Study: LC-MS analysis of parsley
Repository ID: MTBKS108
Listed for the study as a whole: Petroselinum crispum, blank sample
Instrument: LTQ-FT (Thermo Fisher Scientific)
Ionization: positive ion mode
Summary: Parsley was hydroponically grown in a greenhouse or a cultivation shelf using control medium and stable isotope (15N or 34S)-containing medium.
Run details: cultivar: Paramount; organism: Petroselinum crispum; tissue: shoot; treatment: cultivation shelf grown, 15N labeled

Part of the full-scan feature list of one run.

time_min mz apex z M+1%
77.96 1114.2841 2.1e5 2 177
78.32 479.2891 1.1e6 1 21
78.44 599.4083 1.0e6 1 38
79.11 672.4159 4.6e5 1 27
79.11 637.3792 2.5e5 1 33
79.15 655.3886 1.2e6 1 29
79.67 479.2889 1.4e6 1 21
79.91 599.4088 2.0e5 1 41
79.99 235.1822 2.4e5 - -
80.10 235.1822 2.8e5 1 15
80.70 497.3105 1.5e5 1 28
81.63 521.3357 2.6e6 1 23
82.00 583.4135 1.6e6 1 38
82.65 455.2402 1.8e5 1 26
82.65 450.2848 1.3e5 1 30
82.68 433.2578 1.2e6 1 21
82.68 471.2142 1.5e5 1 28
82.76 355.2266 2.1e5 1 24
82.76 373.2372 1.6e5 1 24
82.76 903.4554 1.4e5 - -
83.16 1041.6678 1.8e5 1 56
83.19 521.3356 4.1e6 1 22
83.76 455.2891 1.3e6 1 18
87.00 271.0963 2.3e5 1 15
87.03 203.0338 1.9e5 1 13
88.91 658.4158 1.3e5 1 41
89.48 825.3697 1.9e5 1 50
89.50 497.3358 2.8e6 1 21
89.50 993.6671 2.0e5 1 53
90.33 523.3522 1.4e5 1 27
91.74 618.4272 5.8e5 1 39
91.74 601.4252 1.6e5 1 45
93.33 523.3523 2.2e5 - -
93.98 618.4273 6.0e5 1 38
94.01 617.4200 1.4e5 - -
94.79 663.4101 3.6e5 1 34
94.79 645.4001 2.6e5 1 39
94.85 698.4461 1.2e6 1 35
94.88 719.3765 4.4e5 1 36
94.91 703.4027 2.9e5 - -
94.94 501.3575 1.7e5 1 32
95.46 393.2034 3.7e5 1 20
95.46 353.2110 2.3e5 1 22
95.46 371.2216 1.5e5 1 23
95.49 710.4475 1.8e5 1 42
95.77 618.4276 4.5e5 1 38
96.44 698.4473 2.6e5 1 35
97.37 864.5263 1.4e5 1 51
97.87 796.5212 1.4e5 1 43
98.93 617.4205 2.2e5 - -
98.99 700.4635 1.5e5 - -
99.06 938.5615 1.1e6 1 60
99.06 903.5266 3.1e5 1 55
99.06 959.4924 3.1e5 - -
99.09 599.4089 1.1e6 1 35
99.20 616.4073 1.4e5 - -
99.30 615.4047 4.0e5 - -
99.41 581.3994 2.3e5 - -
99.68 938.5614 1.1e6 1 52
99.68 794.5058 2.5e5 1 40
99.71 960.4959 1.8e5 - -
100.12 600.4179 3.6e5 1 41
100.12 583.4149 2.8e5 1 41
100.24 938.5623 9.7e5 1 57
100.24 959.4925 3.3e5 1 59
100.42 618.4282 5.6e5 1 27
100.42 726.4790 5.3e5 1 37
100.42 619.4313 1.7e5 1 41
100.42 747.4086 1.6e5 1 36
100.48 794.5055 3.0e5 1 40
100.48 815.4356 1.3e5 1 42
100.61 600.4183 1.6e5 - -
100.96 618.4276 1.2e6 1 64
100.96 617.4205 2.4e5 - -
100.96 601.4259 1.7e5 1 41
101.28 794.5057 2.5e5 1 42
101.35 780.5260 5.7e5 1 43
101.35 745.4891 1.7e5 1 53
101.35 583.4362 1.6e5 1 42
101.43 618.4276 1.0e6 1 31
101.43 601.4257 2.6e5 1 41
101.46 666.6039 1.8e5 1 40
101.52 617.4204 2.4e5 - -
101.68 600.4181 2.7e5 - -
101.81 890.5637 1.8e5 1 44
101.91 744.5047 5.5e5 1 44
101.94 583.4363 1.5e5 1 32
101.97 780.5263 4.9e5 1 47
102.07 778.5104 4.4e5 1 42
102.31 866.5417 8.0e5 1 54
102.49 611.2430 1.2e6 1 36
102.61 600.4178 3.8e5 1 38
102.61 778.5105 2.8e5 1 41
102.78 491.3158 2.2e5 1 33
102.78 536.3737 1.3e5 1 31
102.92 567.2534 6.4e5 1 30
103.21 616.4145 1.5e5 - -
103.28 617.4191 3.4e6 1 38
103.28 655.3769 3.7e5 1 39
103.35 746.5222 1.5e5 1 49
103.37 639.4031 4.0e5 1 42
103.53 602.4296 1.4e5 - -
103.85 507.3475 2.5e5 1 34
103.87 599.4080 3.3e7 1 44
103.87 615.4050 9.6e5 1 39
103.87 583.4155 5.5e5 1 40
103.90 565.4048 3.2e5 1 45
103.94 435.2898 1.6e5 - -
104.14 550.3896 6.2e5 1 35
104.14 527.3138 4.5e5 1 29
104.14 536.3740 3.6e5 1 32
104.14 543.2877 3.3e5 1 35
104.14 1031.6408 2.0e5 1 80
104.16 505.3314 8.2e5 1 30
104.16 613.2596 3.8e5 1 35
104.16 487.3212 2.2e5 1 28
104.28 585.4521 2.1e5 1 39
104.31 926.5845 1.1e6 1 45
104.31 947.5151 2.2e5 1 50
104.45 565.4046 1.7e5 - -
104.97 736.4998 2.2e5 1 41
